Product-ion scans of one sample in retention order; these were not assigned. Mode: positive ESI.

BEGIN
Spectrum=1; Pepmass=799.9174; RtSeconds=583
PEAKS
413.264 | 100.0
117.084 | 12.4
244.160 | 11.8
215.143 | 11.0
338.111 | 10.3
365.126 | 9.9
147.115 | 8.8
414.291 | 8.6
291.214 | 8.3
796.451 | 8.3
447.294 | 8.1
194.982 | 7.9
778.924 | 7.5
173.125 | 7.0
680.502 | 7.0
166.909 | 7.0
349.282 | 7.0
543.497 | 7.0
279.163 | 6.9
337.101 | 6.9
135.004 | 6.7
387.395 | 6.5
END

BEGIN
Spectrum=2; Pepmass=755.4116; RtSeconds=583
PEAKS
365.134 | 100.0
366.136 | 19.8
184.069 | 10.0
367.141 | 4.6
365.087 | 3.2
END

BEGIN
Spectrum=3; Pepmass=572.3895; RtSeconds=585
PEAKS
365.132 | 100.0
337.105 | 55.2
261.109 | 35.1
248.127 | 20.1
309.270 | 17.8
400.245 | 17.8
338.109 | 12.7
233.078 | 10.9
103.084 | 9.6
230.119 | 9.4
185.118 | 8.0
310.837 | 7.7
234.073 | 7.4
310.291 | 7.4
287.142 | 6.9
267.150 | 6.8
202.902 | 6.3
201.150 | 6.2
227.195 | 6.1
259.094 | 6.1
290.992 | 6.1
311.292 | 6.0
END

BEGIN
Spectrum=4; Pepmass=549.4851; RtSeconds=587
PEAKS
337.101 | 100.0
338.106 | 26.1
549.485 | 20.1
233.081 | 14.7
365.129 | 14.4
339.104 | 9.8
413.264 | 8.4
164.919 | 8.1
166.925 | 8.0
547.347 | 7.8
326.047 | 7.1
381.210 | 7.1
337.201 | 6.5
282.291 | 6.3
327.836 | 5.9
458.662 | 5.8
208.128 | 5.7
204.059 | 5.3
298.314 | 5.1
407.355 | 5.1
193.117 | 5.0
226.950 | 4.8
END

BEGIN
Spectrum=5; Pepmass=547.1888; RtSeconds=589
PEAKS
337.103 | 100.0
338.104 | 14.6
283.259 | 10.2
233.074 | 9.5
314.901 | 5.7
247.239 | 5.5
164.918 | 5.0
173.080 | 4.4
529.437 | 4.4
284.279 | 4.2
346.787 | 4.2
234.079 | 4.1
209.109 | 4.0
246.972 | 4.0
185.885 | 3.8
135.078 | 3.7
383.316 | 3.5
252.874 | 3.4
297.904 | 3.3
217.077 | 3.2
308.861 | 3.2
END

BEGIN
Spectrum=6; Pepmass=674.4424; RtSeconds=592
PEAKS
365.133 | 100.0
337.103 | 94.4
338.111 | 14.0
163.071 | 9.5
315.117 | 5.2
203.177 | 4.3
149.055 | 3.5
346.776 | 3.4
672.578 | 3.4
348.172 | 3.1
END

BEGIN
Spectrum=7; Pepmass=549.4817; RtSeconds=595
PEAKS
337.099 | 100.0
338.102 | 35.6
365.125 | 25.7
549.480 | 16.7
233.075 | 16.5
547.384 | 10.9
90.971 | 9.0
282.939 | 9.0
285.267 | 8.7
361.900 | 8.4
104.999 | 8.0
347.789 | 7.9
475.904 | 7.8
366.139 | 7.5
177.115 | 6.7
284.809 | 6.7
179.968 | 6.1
242.835 | 5.5
END

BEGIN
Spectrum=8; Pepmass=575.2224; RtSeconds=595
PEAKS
337.100 | 100.0
365.133 | 85.8
261.109 | 57.3
366.134 | 28.4
262.111 | 13.6
338.106 | 13.4
147.030 | 11.4
233.075 | 10.2
237.150 | 9.5
573.488 | 9.1
379.178 | 8.9
140.061 | 8.7
178.006 | 8.7
177.038 | 7.4
282.822 | 7.4
227.075 | 7.3
257.073 | 7.1
246.851 | 6.8
231.994 | 6.6
242.846 | 6.2
190.919 | 5.9
231.055 | 5.9
END

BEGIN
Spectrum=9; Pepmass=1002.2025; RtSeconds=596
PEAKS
1002.208 | 100.0
513.395 | 23.5
557.423 | 15.0
514.392 | 12.6
365.130 | 11.8
558.423 | 11.6
238.159 | 8.8
337.104 | 7.9
250.107 | 6.7
261.151 | 6.5
422.223 | 6.0
573.426 | 6.0
566.870 | 5.9
875.664 | 5.7
244.155 | 5.6
87.039 | 5.5
466.297 | 5.5
551.909 | 5.5
662.764 | 5.5
540.961 | 5.5
903.745 | 5.4
121.096 | 5.3
END

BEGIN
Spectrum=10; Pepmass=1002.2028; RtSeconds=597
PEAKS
1002.198 | 100.0
513.388 | 23.0
513.424 | 15.4
514.386 | 9.4
557.414 | 9.4
488.824 | 8.9
337.095 | 8.7
488.345 | 8.7
601.452 | 8.6
640.399 | 8.2
227.158 | 8.1
558.408 | 7.8
646.462 | 7.3
211.152 | 7.2
658.799 | 7.1
728.494 | 7.1
733.537 | 7.1
698.964 | 6.9
467.252 | 6.3
161.114 | 6.0
444.803 | 5.9
249.104 | 5.8
END

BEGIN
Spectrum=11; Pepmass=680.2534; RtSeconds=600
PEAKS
365.134 | 100.0
337.102 | 46.8
366.137 | 22.5
338.106 | 8.6
367.140 | 3.3
END

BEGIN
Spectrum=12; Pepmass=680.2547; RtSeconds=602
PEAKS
365.134 | 100.0
337.103 | 43.7
366.137 | 23.1
338.106 | 8.5
END

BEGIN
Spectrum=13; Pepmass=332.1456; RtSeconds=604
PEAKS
149.055 | 100.0
105.029 | 88.8
106.032 | 13.3
150.060 | 7.7
240.267 | 4.9
END

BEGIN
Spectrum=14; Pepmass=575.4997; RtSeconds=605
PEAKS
365.136 | 100.0
337.102 | 91.0
261.109 | 57.5
262.108 | 23.7
338.105 | 17.4
263.109 | 9.3
173.120 | 8.1
319.184 | 7.4
233.139 | 7.3
366.146 | 7.2
184.885 | 7.0
323.192 | 6.9
345.830 | 6.8
224.010 | 6.6
231.061 | 6.5
306.138 | 6.2
135.000 | 6.1
233.074 | 6.0
340.097 | 5.9
159.109 | 5.8
352.815 | 5.7
301.165 | 5.4
END

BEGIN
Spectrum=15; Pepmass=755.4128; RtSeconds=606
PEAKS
337.101 | 100.0
184.070 | 54.9
445.229 | 42.3
753.615 | 29.2
338.110 | 20.5
365.133 | 9.5
445.273 | 9.3
366.122 | 8.9
339.111 | 8.6
687.625 | 8.5
547.435 | 7.7
218.921 | 7.5
195.007 | 7.2
397.390 | 7.2
316.148 | 7.1
467.361 | 7.0
398.379 | 6.9
433.229 | 6.9
558.019 | 6.9
471.296 | 6.6
365.260 | 6.5
445.110 | 6.5
END

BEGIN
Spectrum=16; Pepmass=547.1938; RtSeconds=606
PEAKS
337.102 | 100.0
283.258 | 20.7
338.104 | 16.0
233.083 | 12.7
159.035 | 4.8
366.137 | 4.4
266.146 | 3.8
342.201 | 3.6
531.483 | 3.6
184.857 | 3.5
284.842 | 3.5
545.355 | 3.5
133.081 | 3.5
339.112 | 3.5
365.136 | 3.4
158.955 | 3.3
161.024 | 3.1
284.265 | 3.1
173.074 | 3.1
END

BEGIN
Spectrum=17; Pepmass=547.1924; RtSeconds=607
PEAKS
337.104 | 100.0
338.111 | 26.9
233.077 | 21.1
184.882 | 15.8
283.258 | 11.7
545.368 | 7.8
133.082 | 7.1
365.124 | 5.7
203.092 | 5.6
231.088 | 5.4
216.922 | 5.2
503.334 | 5.0
545.495 | 4.7
148.926 | 4.6
239.229 | 4.6
545.437 | 4.6
172.054 | 4.4
272.964 | 4.4
267.155 | 4.3
231.059 | 4.1
295.896 | 4.0
176.066 | 3.9
END

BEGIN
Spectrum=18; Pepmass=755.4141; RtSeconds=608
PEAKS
337.105 | 100.0
184.070 | 46.4
338.107 | 25.0
445.233 | 24.8
753.619 | 13.3
117.087 | 11.2
187.129 | 9.4
335.219 | 9.2
339.291 | 7.8
285.801 | 7.8
244.150 | 7.0
365.134 | 6.9
363.284 | 6.7
397.378 | 6.4
343.228 | 5.8
352.796 | 5.3
438.773 | 5.3
233.171 | 5.2
185.070 | 5.0
161.095 | 5.0
441.257 | 4.9
389.170 | 4.8
END

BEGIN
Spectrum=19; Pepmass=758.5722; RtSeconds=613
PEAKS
184.070 | 100.0
445.232 | 55.7
337.101 | 32.7
338.105 | 15.6
365.128 | 14.6
758.562 | 7.4
755.540 | 6.0
247.234 | 5.7
216.924 | 5.1
443.245 | 5.1
446.234 | 5.0
311.282 | 4.6
366.161 | 4.5
504.352 | 4.3
306.099 | 4.2
280.265 | 4.1
362.934 | 4.1
389.164 | 4.1
604.820 | 4.1
353.803 | 3.8
448.240 | 3.6
404.355 | 3.6
END

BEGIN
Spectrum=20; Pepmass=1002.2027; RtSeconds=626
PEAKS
1002.203 | 100.0
513.391 | 31.7
557.412 | 25.1
514.396 | 11.7
466.308 | 9.2
558.425 | 7.7
486.343 | 7.1
294.136 | 5.6
249.109 | 5.0
444.311 | 4.9
333.155 | 4.8
413.378 | 4.7
559.424 | 4.7
282.193 | 4.5
557.495 | 4.5
507.845 | 4.3
552.389 | 4.3
488.321 | 4.3
293.141 | 4.0
433.313 | 3.6
993.679 | 3.6
330.701 | 3.5
END

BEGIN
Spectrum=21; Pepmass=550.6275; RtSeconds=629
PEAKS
550.625 | 100.0
337.103 | 45.7
338.103 | 13.6
159.117 | 8.8
125.062 | 6.6
337.149 | 6.3
285.067 | 6.1
268.846 | 5.9
163.001 | 5.5
307.105 | 5.2
240.125 | 5.0
80.934 | 4.7
164.917 | 4.7
325.080 | 4.3
339.115 | 4.3
218.911 | 4.1
547.405 | 4.0
140.969 | 3.9
245.036 | 3.9
298.339 | 3.9
311.187 | 3.9
433.107 | 3.8
END

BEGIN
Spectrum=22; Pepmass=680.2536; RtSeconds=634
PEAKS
365.134 | 100.0
337.102 | 48.2
366.136 | 21.8
338.104 | 9.0
END

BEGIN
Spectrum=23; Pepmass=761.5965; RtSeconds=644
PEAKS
445.230 | 100.0
184.069 | 85.0
761.592 | 40.3
446.236 | 30.9
337.099 | 30.4
216.919 | 16.2
441.338 | 12.5
333.195 | 12.3
759.602 | 11.3
251.184 | 11.0
430.091 | 10.3
513.402 | 10.3
390.192 | 9.8
422.875 | 9.4
276.029 | 9.3
443.144 | 8.9
299.148 | 8.8
218.924 | 8.3
425.012 | 8.3
213.162 | 8.2
197.123 | 8.0
419.296 | 7.9
END

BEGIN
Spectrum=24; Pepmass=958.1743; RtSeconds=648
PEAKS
958.171 | 100.0
513.391 | 30.3
249.109 | 17.6
293.133 | 14.6
557.414 | 13.9
514.395 | 11.0
558.443 | 10.5
289.140 | 8.6
332.234 | 8.5
175.059 | 8.1
954.746 | 8.1
810.525 | 8.0
515.883 | 7.9
689.502 | 7.9
955.767 | 7.2
349.260 | 7.0
949.140 | 6.8
354.198 | 6.8
355.681 | 6.7
505.347 | 6.6
574.884 | 6.5
644.573 | 6.4
END

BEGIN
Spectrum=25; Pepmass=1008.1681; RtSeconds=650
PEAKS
1004.678 | 100.0
1004.177 | 86.0
1005.182 | 70.8
1005.681 | 43.4
1006.659 | 40.8
1006.193 | 18.4
557.402 | 13.3
226.942 | 12.8
513.380 | 10.9
683.424 | 10.3
995.695 | 9.6
365.141 | 8.9
513.418 | 8.9
249.115 | 8.6
852.298 | 8.0
223.238 | 7.5
1003.721 | 7.4
265.158 | 7.2
514.400 | 7.2
300.899 | 7.1
389.274 | 6.9
563.369 | 6.9
END

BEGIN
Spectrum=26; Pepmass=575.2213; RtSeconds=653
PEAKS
365.136 | 100.0
337.101 | 75.8
261.105 | 40.6
338.103 | 14.5
311.296 | 14.3
366.149 | 12.0
337.057 | 9.9
216.928 | 9.1
573.386 | 8.8
337.210 | 8.5
295.022 | 8.0
262.933 | 7.6
283.260 | 6.5
403.189 | 6.5
463.911 | 6.0
263.123 | 5.8
573.347 | 5.8
245.145 | 5.7
262.112 | 5.7
201.165 | 5.7
366.361 | 5.6
473.418 | 5.3
END

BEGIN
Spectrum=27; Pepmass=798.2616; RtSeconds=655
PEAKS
233.170 | 100.0
175.128 | 57.6
117.086 | 53.2
795.542 | 43.4
621.412 | 42.3
115.069 | 36.4
447.296 | 29.3
157.119 | 27.2
505.325 | 26.5
157.097 | 26.2
737.498 | 25.7
563.384 | 25.2
244.162 | 24.8
302.208 | 23.2
273.188 | 21.9
496.325 | 21.9
622.413 | 21.3
679.458 | 21.3
389.259 | 20.0
215.141 | 19.0
349.261 | 18.3
738.506 | 18.2
END

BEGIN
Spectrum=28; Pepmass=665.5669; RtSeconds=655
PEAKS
665.562 | 100.0
337.099 | 33.3
226.948 | 32.9
365.132 | 28.0
158.958 | 19.5
114.059 | 12.6
566.471 | 12.3
158.008 | 11.7
155.105 | 11.6
531.829 | 10.9
216.925 | 10.7
225.090 | 10.4
467.805 | 9.3
190.902 | 8.9
349.163 | 8.9
663.575 | 8.9
200.945 | 8.5
329.205 | 8.4
380.227 | 8.3
351.132 | 8.2
381.280 | 8.2
310.311 | 8.1
END

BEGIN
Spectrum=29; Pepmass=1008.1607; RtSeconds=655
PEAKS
1005.181 | 100.0
1004.173 | 72.4
1004.678 | 69.7
1005.681 | 48.0
1006.653 | 35.6
1006.184 | 32.8
513.383 | 26.7
558.418 | 12.3
1008.161 | 10.3
557.419 | 10.2
1004.267 | 7.6
293.134 | 7.4
489.342 | 7.3
223.129 | 7.2
946.182 | 7.1
1006.282 | 6.8
249.117 | 6.4
444.294 | 6.3
703.879 | 6.3
643.330 | 6.2
1004.787 | 6.2
488.839 | 6.1
END

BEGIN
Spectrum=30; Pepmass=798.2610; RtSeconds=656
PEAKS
117.087 | 100.0
175.132 | 96.6
233.170 | 79.8
157.117 | 61.3
621.416 | 50.8
505.326 | 48.4
563.370 | 43.2
737.502 | 42.6
612.406 | 40.2
622.416 | 34.8
291.213 | 32.8
349.257 | 30.5
795.546 | 29.5
273.190 | 28.6
215.141 | 26.5
447.293 | 25.3
448.293 | 24.6
561.361 | 23.7
496.338 | 23.3
679.460 | 23.0
99.077 | 22.2
186.119 | 22.0
END

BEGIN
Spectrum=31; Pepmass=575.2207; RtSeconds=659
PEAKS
337.098 | 100.0
365.138 | 65.8
261.111 | 27.2
338.100 | 24.2
366.147 | 13.9
311.295 | 12.5
366.125 | 10.1
132.992 | 8.4
366.073 | 7.4
304.090 | 7.3
233.079 | 7.2
525.337 | 7.2
313.294 | 6.8
158.965 | 6.6
171.045 | 6.4
451.319 | 5.7
412.358 | 5.7
341.217 | 5.6
573.485 | 5.0
END

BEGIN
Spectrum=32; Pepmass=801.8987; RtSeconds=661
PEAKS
175.129 | 100.0
233.172 | 85.3
117.087 | 72.1
157.118 | 48.1
447.288 | 47.2
563.374 | 35.3
244.161 | 32.4
737.507 | 32.1
679.458 | 31.8
467.302 | 31.5
621.410 | 30.9
115.070 | 28.1
389.255 | 27.5
795.541 | 27.1
186.119 | 25.9
505.324 | 25.8
331.222 | 25.7
438.284 | 25.6
215.161 | 22.1
738.504 | 22.0
291.211 | 20.9
525.358 | 18.9
END

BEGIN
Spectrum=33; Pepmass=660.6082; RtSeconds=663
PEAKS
311.290 | 100.0
365.130 | 31.8
312.291 | 20.9
467.309 | 11.6
79.050 | 11.5
128.019 | 11.0
128.952 | 10.8
657.533 | 10.6
320.867 | 8.5
585.397 | 8.3
345.244 | 8.2
291.196 | 7.9
345.125 | 7.9
218.914 | 7.5
298.038 | 7.2
322.161 | 7.2
346.178 | 6.6
238.117 | 6.5
311.073 | 6.5
339.332 | 6.5
259.003 | 6.3
158.959 | 6.1
END

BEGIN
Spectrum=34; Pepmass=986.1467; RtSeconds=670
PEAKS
982.664 | 100.0
983.175 | 99.4
982.170 | 90.7
984.646 | 50.6
513.397 | 38.5
983.670 | 37.9
986.148 | 26.0
984.178 | 24.4
466.309 | 17.0
557.425 | 14.4
514.391 | 14.2
488.336 | 10.3
293.135 | 10.1
245.135 | 7.4
576.884 | 5.9
609.294 | 5.9
188.101 | 5.7
238.108 | 5.6
422.295 | 5.5
558.425 | 5.4
656.561 | 5.0
289.141 | 5.0
END

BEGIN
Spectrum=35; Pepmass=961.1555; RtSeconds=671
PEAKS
961.154 | 100.0
513.393 | 86.6
958.676 | 84.5
957.674 | 73.7
958.185 | 56.7
557.417 | 42.7
165.086 | 37.9
959.185 | 36.1
514.398 | 29.6
558.414 | 28.3
894.701 | 21.3
444.295 | 16.1
423.203 | 15.5
226.952 | 14.8
510.346 | 14.4
408.205 | 14.2
683.370 | 13.9
956.668 | 13.8
291.225 | 13.1
601.442 | 12.2
353.196 | 12.1
511.335 | 12.1
END

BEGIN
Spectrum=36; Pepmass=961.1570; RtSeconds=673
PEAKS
958.171 | 100.0
958.680 | 93.1
513.394 | 68.8
961.152 | 67.1
957.671 | 65.2
514.390 | 27.5
557.417 | 26.8
959.174 | 25.3
647.534 | 24.4
488.324 | 21.8
165.086 | 19.3
249.116 | 17.5
466.322 | 13.6
894.681 | 13.4
290.144 | 13.1
762.504 | 12.4
558.425 | 12.2
546.371 | 12.0
293.136 | 11.7
108.055 | 11.0
429.315 | 11.0
897.745 | 10.9
END

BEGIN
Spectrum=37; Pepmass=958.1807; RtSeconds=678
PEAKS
958.179 | 100.0
513.393 | 55.3
514.403 | 37.7
557.417 | 28.8
558.417 | 16.3
226.947 | 15.5
117.087 | 14.9
177.104 | 13.2
249.105 | 11.7
552.384 | 10.8
293.137 | 10.5
601.445 | 10.5
466.807 | 10.4
955.706 | 10.0
367.268 | 9.8
955.830 | 9.6
464.327 | 9.5
554.875 | 9.2
571.088 | 9.0
384.197 | 9.0
485.850 | 8.9
626.930 | 8.5
END

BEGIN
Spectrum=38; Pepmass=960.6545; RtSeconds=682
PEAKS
958.176 | 100.0
960.653 | 91.1
957.666 | 78.4
958.671 | 52.8
513.392 | 49.7
557.419 | 30.5
293.129 | 14.6
514.410 | 13.3
249.112 | 12.8
558.427 | 8.3
312.186 | 8.1
508.355 | 8.1
641.489 | 8.0
485.862 | 7.7
83.057 | 7.6
602.455 | 7.6
105.032 | 7.5
439.414 | 7.2
949.145 | 7.2
475.818 | 7.0
203.175 | 7.0
145.096 | 6.6
END

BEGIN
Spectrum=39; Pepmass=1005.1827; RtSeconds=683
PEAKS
1005.176 | 100.0
1002.708 | 91.0
1002.207 | 90.7
1001.697 | 53.7
513.388 | 53.2
1003.202 | 46.8
557.418 | 23.8
514.399 | 18.6
645.467 | 14.5
441.268 | 12.9
1003.054 | 11.9
486.350 | 11.3
508.358 | 10.6
390.278 | 9.8
323.679 | 9.2
411.294 | 8.8
690.473 | 8.2
328.220 | 8.1
510.330 | 7.8
149.087 | 7.8
558.404 | 7.8
679.509 | 7.8
END

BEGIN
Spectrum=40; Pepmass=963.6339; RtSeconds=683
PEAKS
961.152 | 100.0
960.651 | 68.1
961.661 | 64.5
960.149 | 50.6
963.637 | 32.3
513.401 | 28.9
226.948 | 21.8
557.417 | 21.6
959.162 | 17.3
958.664 | 13.4
514.386 | 11.6
365.136 | 9.3
960.758 | 9.2
206.142 | 8.8
194.076 | 8.6
466.822 | 8.5
414.203 | 8.3
456.320 | 8.0
959.769 | 7.9
894.699 | 7.8
216.921 | 7.5
601.713 | 7.5
END

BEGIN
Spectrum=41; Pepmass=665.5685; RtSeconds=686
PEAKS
665.566 | 100.0
158.960 | 18.7
338.120 | 15.1
365.131 | 10.5
226.940 | 10.0
496.839 | 8.7
322.147 | 8.4
217.086 | 7.8
312.303 | 7.3
296.251 | 6.8
355.294 | 6.4
551.709 | 6.1
190.014 | 5.9
349.164 | 5.8
321.127 | 5.0
147.014 | 4.9
252.887 | 4.9
350.950 | 4.7
525.847 | 4.7
254.281 | 4.7
379.333 | 4.6
389.249 | 4.5
END

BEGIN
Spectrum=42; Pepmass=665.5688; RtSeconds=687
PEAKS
665.568 | 100.0
226.950 | 13.2
337.106 | 13.2
190.027 | 8.5
510.579 | 8.4
352.273 | 7.1
240.035 | 7.0
216.926 | 6.9
311.292 | 6.9
267.145 | 6.4
342.229 | 6.1
582.358 | 6.0
641.454 | 5.8
365.126 | 5.8
280.262 | 5.7
510.552 | 5.7
613.422 | 5.4
264.143 | 5.3
315.184 | 5.2
196.028 | 5.1
651.683 | 5.1
179.107 | 5.1
END

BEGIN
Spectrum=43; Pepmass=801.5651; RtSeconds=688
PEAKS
233.173 | 100.0
175.128 | 92.6
157.117 | 78.7
563.378 | 77.5
621.424 | 74.0
117.088 | 73.5
115.073 | 69.2
447.292 | 68.9
99.077 | 62.4
244.163 | 57.4
496.328 | 56.6
737.502 | 51.2
291.222 | 45.4
505.334 | 44.9
795.537 | 43.2
467.309 | 39.2
679.462 | 37.6
235.161 | 36.8
186.124 | 36.2
525.350 | 35.3
496.827 | 33.8
525.856 | 31.8
END

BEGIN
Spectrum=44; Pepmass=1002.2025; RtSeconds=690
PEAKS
1002.203 | 100.0
513.385 | 28.7
337.104 | 11.3
714.990 | 10.9
444.295 | 10.1
233.172 | 7.2
557.421 | 7.2
530.873 | 6.7
467.324 | 6.4
954.714 | 6.1
514.391 | 5.7
529.893 | 5.7
994.666 | 5.7
371.245 | 5.6
997.325 | 5.6
734.637 | 5.5
922.738 | 5.4
783.684 | 5.3
458.224 | 5.2
481.224 | 5.2
645.474 | 5.2
125.127 | 5.1
END

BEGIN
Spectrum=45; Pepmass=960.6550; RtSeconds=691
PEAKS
960.649 | 100.0
958.183 | 86.0
513.391 | 85.8
957.670 | 78.4
958.677 | 77.0
557.414 | 35.5
514.396 | 16.8
249.116 | 13.8
466.812 | 13.4
558.443 | 12.5
149.093 | 11.8
467.814 | 11.1
510.340 | 10.9
226.944 | 8.8
508.356 | 8.3
293.139 | 8.0
121.100 | 7.5
533.348 | 7.1
529.448 | 6.9
488.830 | 6.8
510.838 | 6.8
313.249 | 6.6
END

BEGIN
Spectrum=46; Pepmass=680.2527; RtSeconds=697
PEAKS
365.133 | 100.0
337.101 | 38.5
366.136 | 25.6
338.106 | 7.8
367.140 | 3.4
END

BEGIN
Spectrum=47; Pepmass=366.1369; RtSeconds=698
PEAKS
366.137 | 100.0
201.991 | 55.0
141.065 | 52.3
163.073 | 51.6
325.194 | 44.4
268.179 | 39.1
END

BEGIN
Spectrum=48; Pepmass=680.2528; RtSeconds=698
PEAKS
365.134 | 100.0
337.101 | 49.3
366.137 | 21.3
338.107 | 10.1
END

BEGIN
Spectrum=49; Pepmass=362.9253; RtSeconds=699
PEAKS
105.029 | 100.0
163.072 | 45.4
106.030 | 11.7
164.076 | 10.4
243.092 | 8.0
175.033 | 4.1
181.077 | 4.0
343.190 | 3.9
165.080 | 3.8
182.896 | 3.8
158.961 | 3.7
319.165 | 3.6
117.064 | 3.3
END

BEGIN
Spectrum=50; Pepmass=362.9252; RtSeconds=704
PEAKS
105.030 | 100.0
163.074 | 30.2
106.031 | 14.6
215.085 | 5.2
292.201 | 4.5
279.157 | 4.4
243.093 | 4.2
120.986 | 4.2
236.116 | 3.9
END

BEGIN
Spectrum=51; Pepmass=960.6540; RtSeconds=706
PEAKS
960.656 | 100.0
958.682 | 99.3
958.168 | 80.9
957.677 | 73.8
513.395 | 61.3
558.413 | 25.9
514.400 | 20.4
557.418 | 17.2
488.324 | 16.4
249.112 | 15.1
894.705 | 12.2
149.087 | 10.7
680.490 | 10.6
253.176 | 10.5
463.824 | 9.8
165.107 | 8.9
429.393 | 8.8
177.112 | 8.5
488.831 | 8.1
796.554 | 8.0
958.784 | 8.0
530.370 | 7.7
END

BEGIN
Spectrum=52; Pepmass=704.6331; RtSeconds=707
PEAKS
365.134 | 100.0
366.137 | 17.1
311.291 | 10.4
226.950 | 5.2
END

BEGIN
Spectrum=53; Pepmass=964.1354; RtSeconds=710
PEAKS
960.650 | 100.0
961.143 | 49.6
960.156 | 46.7
513.388 | 44.2
961.653 | 30.1
514.397 | 15.6
557.416 | 14.9
249.098 | 10.6
894.682 | 10.4
466.305 | 9.4
962.160 | 9.3
273.107 | 8.3
119.078 | 8.1
119.049 | 7.5
355.169 | 7.1
133.083 | 6.9
165.085 | 6.9
525.352 | 6.7
338.110 | 6.4
453.266 | 6.1
149.093 | 6.0
961.813 | 6.0
END

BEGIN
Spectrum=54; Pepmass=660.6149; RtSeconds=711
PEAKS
311.289 | 100.0
312.292 | 19.1
226.943 | 12.0
365.142 | 11.6
261.138 | 9.9
658.964 | 8.3
337.096 | 7.7
362.336 | 7.7
658.523 | 7.5
659.103 | 7.5
634.426 | 7.3
608.415 | 7.2
149.090 | 7.1
105.070 | 7.1
622.420 | 7.0
291.116 | 6.9
260.252 | 6.1
200.949 | 5.9
216.917 | 5.9
297.320 | 5.5
612.909 | 5.5
641.815 | 5.5
END

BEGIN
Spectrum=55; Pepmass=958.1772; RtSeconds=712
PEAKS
958.174 | 100.0
513.390 | 43.2
557.419 | 41.2
514.387 | 22.7
365.132 | 14.6
558.421 | 11.9
488.322 | 11.5
293.131 | 11.2
245.134 | 10.9
262.140 | 10.0
639.947 | 9.5
552.385 | 9.2
295.140 | 8.9
953.761 | 8.4
955.752 | 8.4
165.091 | 8.3
777.523 | 8.3
311.140 | 8.1
124.081 | 7.9
486.351 | 7.8
551.887 | 7.8
601.443 | 7.6
END

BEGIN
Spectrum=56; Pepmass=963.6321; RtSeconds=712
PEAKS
960.650 | 100.0
961.161 | 57.3
960.156 | 47.2
513.394 | 30.8
963.629 | 29.8
961.656 | 17.8
959.657 | 11.3
293.130 | 10.6
897.724 | 10.1
894.715 | 8.7
514.383 | 8.5
961.769 | 8.0
558.428 | 7.8
958.672 | 7.6
235.212 | 7.1
557.431 | 7.0
879.659 | 7.0
538.830 | 7.0
959.944 | 7.0
250.113 | 6.9
333.663 | 6.8
643.327 | 6.4
END

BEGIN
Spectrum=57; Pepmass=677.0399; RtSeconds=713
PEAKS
365.134 | 100.0
337.103 | 56.8
366.137 | 13.9
338.106 | 6.2
END

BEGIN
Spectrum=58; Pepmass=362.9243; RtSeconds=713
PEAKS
105.029 | 100.0
163.071 | 27.9
106.034 | 14.5
158.962 | 9.2
101.056 | 5.6
107.037 | 5.3
164.076 | 5.0
123.037 | 4.3
307.082 | 4.0
90.970 | 3.4
164.110 | 3.4
293.176 | 3.2
268.295 | 3.1
END

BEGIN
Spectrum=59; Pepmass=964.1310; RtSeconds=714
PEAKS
960.651 | 100.0
961.157 | 94.1
960.146 | 64.3
961.657 | 41.0
513.394 | 34.9
422.282 | 19.0
557.416 | 14.9
959.667 | 14.4
514.391 | 12.0
895.714 | 11.9
961.796 | 10.9
961.737 | 10.8
952.195 | 9.4
535.393 | 9.3
962.165 | 8.7
247.086 | 8.5
452.183 | 8.4
228.187 | 8.4
652.546 | 8.1
165.084 | 8.0
472.422 | 7.9
488.326 | 7.9
END

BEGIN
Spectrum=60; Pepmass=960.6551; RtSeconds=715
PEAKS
958.176 | 100.0
960.655 | 99.9
957.672 | 80.0
958.686 | 62.2
513.390 | 57.8
557.419 | 46.8
249.112 | 25.8
514.392 | 24.9
558.418 | 13.9
957.752 | 13.9
958.786 | 12.0
293.137 | 9.4
529.872 | 8.5
515.406 | 8.4
551.886 | 7.2
282.187 | 7.0
273.111 | 6.8
742.977 | 6.7
601.456 | 6.6
463.827 | 6.4
489.319 | 6.1
339.271 | 6.0
END

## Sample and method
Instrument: maXis
Study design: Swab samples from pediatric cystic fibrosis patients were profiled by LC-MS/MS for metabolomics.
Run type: blank
Method: maXis LC-MS/MS
Project: Pediatric CF samples
MassIVE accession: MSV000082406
